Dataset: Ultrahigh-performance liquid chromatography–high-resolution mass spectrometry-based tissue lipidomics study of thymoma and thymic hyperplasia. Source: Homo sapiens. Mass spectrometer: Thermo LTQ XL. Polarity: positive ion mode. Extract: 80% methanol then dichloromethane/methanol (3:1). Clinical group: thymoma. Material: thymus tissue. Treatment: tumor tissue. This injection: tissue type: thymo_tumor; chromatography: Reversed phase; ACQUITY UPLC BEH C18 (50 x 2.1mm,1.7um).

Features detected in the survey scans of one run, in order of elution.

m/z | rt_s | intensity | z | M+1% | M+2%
1182.062 | 98 | 1.4e4 | 1 | 95 | -
647.644 | 98 | 4.8e4 | 1 | 44 | 13
638.336 | 98 | 4.5e4 | 1 | 27 | -
394.262 | 98 | 2.6e4 | 1 | 18 | -
578.417 | 98 | 1.5e4 | 1 | 30 | -
200.093 | 99 | 1.5e4 | - | - | -
298.311 | 103 | 1.5e4 | - | - | -
645.629 | 104 | 6.0e4 | 1 | 39 | -
619.645 | 104 | 2.4e4 | - | - | -
284.290 | 104 | 1.4e4 | - | - | -
620.596 | 104 | 1.2e4 | - | - | -
336.326 | 105 | 8.4e4 | 1 | 12 | 6
198.224 | 105 | 1.5e4 | - | - | -
536.370 | 105 | 1.4e4 | 1 | 37 | -
510.354 | 106 | 2.3e4 | 1 | 27 | -
497.315 | 106 | 1.8e4 | 1 | 28 | -
1001.878 | 107 | 1.5e4 | 1 | 62 | -
310.319 | 108 | 2.8e4 | 1 | 19 | -
490.424 | 108 | 2.6e4 | 1 | 46 | -
681.595 | 108 | 1.7e4 | 1 | 46 | -
189.102 | 111 | 1.1e5 | - | - | -
368.425 | 112 | 2.0e4 | 1 | 28 | -
300.272 | 114 | 1.6e4 | - | - | -
434.305 | 116 | 2.9e4 | 1 | 25 | -
167.013 | 119 | 1.2e5 | - | - | -
955.568 | 120 | 1.4e4 | 1 | 81 | -
130.159 | 121 | 7.2e4 | 1 | 4 | -
471.104 | 122 | 1.9e4 | - | - | -
190.126 | 123 | 3.3e4 | - | - | -
104.070 | 124 | 1.5e4 | - | - | -
118.086 | 126 | 1.3e5 | - | - | -
162.112 | 128 | 3.7e4 | - | - | -
104.107 | 129 | 7.9e4 | - | - | -
610.430 | 131 | 1.3e4 | 1 | 31 | -
586.467 | 133 | 1.5e4 | 1 | 30 | -
167.013 | 134 | 1.3e5 | 1 | 3 | -
510.451 | 134 | 3.6e4 | 1 | 19 | -
642.435 | 134 | 1.7e4 | 1 | 36 | -
484.436 | 135 | 5.8e4 | 1 | 17 | -
186.044 | 137 | 1.1e5 | - | - | -
177.034 | 142 | 1.1e5 | - | - | -
436.341 | 145 | 1.5e4 | - | - | -
488.393 | 145 | 1.4e4 | 1 | 29 | -
279.160 | 146 | 5.5e4 | - | - | -
151.035 | 146 | 1.8e4 | - | - | -
528.497 | 146 | 1.7e4 | 1 | 21 | -
430.409 | 150 | 1.2e5 | 1 | 7 | -
118.086 | 152 | 1.2e5 | - | - | -
125.986 | 153 | 4.9e4 | - | - | -
621.629 | 153 | 3.9e4 | 1 | 39 | -
228.196 | 154 | 2.9e4 | - | - | -
475.356 | 154 | 1.5e4 | - | - | -
122.096 | 155 | 2.5e4 | - | - | -
647.646 | 156 | 1.3e5 | 1 | 31 | 5
189.102 | 156 | 9.1e4 | 1 | 7 | -
623.645 | 156 | 6.7e4 | 1 | 32 | -
360.324 | 156 | 5.6e4 | 1 | 17 | -
697.657 | 156 | 1.7e4 | 1 | 40 | -
422.294 | 157 | 1.6e4 | 1 | 17 | -
329.353 | 158 | 1.5e4 | - | - | -
118.086 | 160 | 1.1e5 | - | - | -
121.122 | 160 | 1.1e5 | - | - | -
398.345 | 160 | 7.2e4 | 1 | 11 | -
111.091 | 164 | 2.7e4 | - | - | -
560.503 | 167 | 5.5e4 | 1 | 21 | 5
118.086 | 173 | 1.1e5 | - | - | -
115.123 | 177 | 2.1e4 | - | - | -
698.498 | 177 | 2.0e4 | 1 | 38 | 13
177.034 | 182 | 1.1e5 | - | - | -
125.107 | 186 | 2.9e4 | - | - | -
118.086 | 188 | 1.2e5 | - | - | -
162.113 | 190 | 1.9e4 | - | - | -
174.160 | 191 | 8.9e4 | - | - | -
171.149 | 192 | 7.2e4 | - | - | -
536.503 | 194 | 5.4e4 | 1 | 24 | 5
167.013 | 196 | 1.3e5 | - | - | -
170.066 | 196 | 4.5e4 | - | - | -
121.122 | 198 | 9.4e4 | - | - | -
113.107 | 203 | 2.5e4 | - | - | -
250.956 | 204 | 4.2e4 | - | - | -
592.469 | 205 | 2.6e4 | 1 | 27 | -
238.144 | 207 | 3.7e4 | - | - | -
556.529 | 208 | 3.7e4 | 1 | 25 | -
836.542 | 209 | 1.3e4 | - | - | -
142.026 | 210 | 3.4e4 | - | - | -
118.086 | 211 | 1.3e5 | - | - | -
368.389 | 211 | 2.0e4 | 1 | 16 | -
103.123 | 212 | 3.5e4 | - | - | -
132.102 | 213 | 1.3e5 | - | - | -
121.122 | 219 | 9.3e4 | - | - | -
118.086 | 221 | 1.2e5 | - | - | -
512.466 | 223 | 1.5e4 | 1 | 27 | -
118.086 | 227 | 1.1e5 | - | - | -
448.391 | 229 | 2.8e4 | 1 | 29 | -
184.170 | 229 | 2.0e4 | - | - | -
429.374 | 230 | 6.0e4 | 1 | 13 | -
132.102 | 232 | 1.2e5 | - | - | -
187.126 | 232 | 1.5e4 | - | - | -
151.035 | 232 | 1.5e4 | - | - | -
138.055 | 233 | 6.5e4 | - | - | -
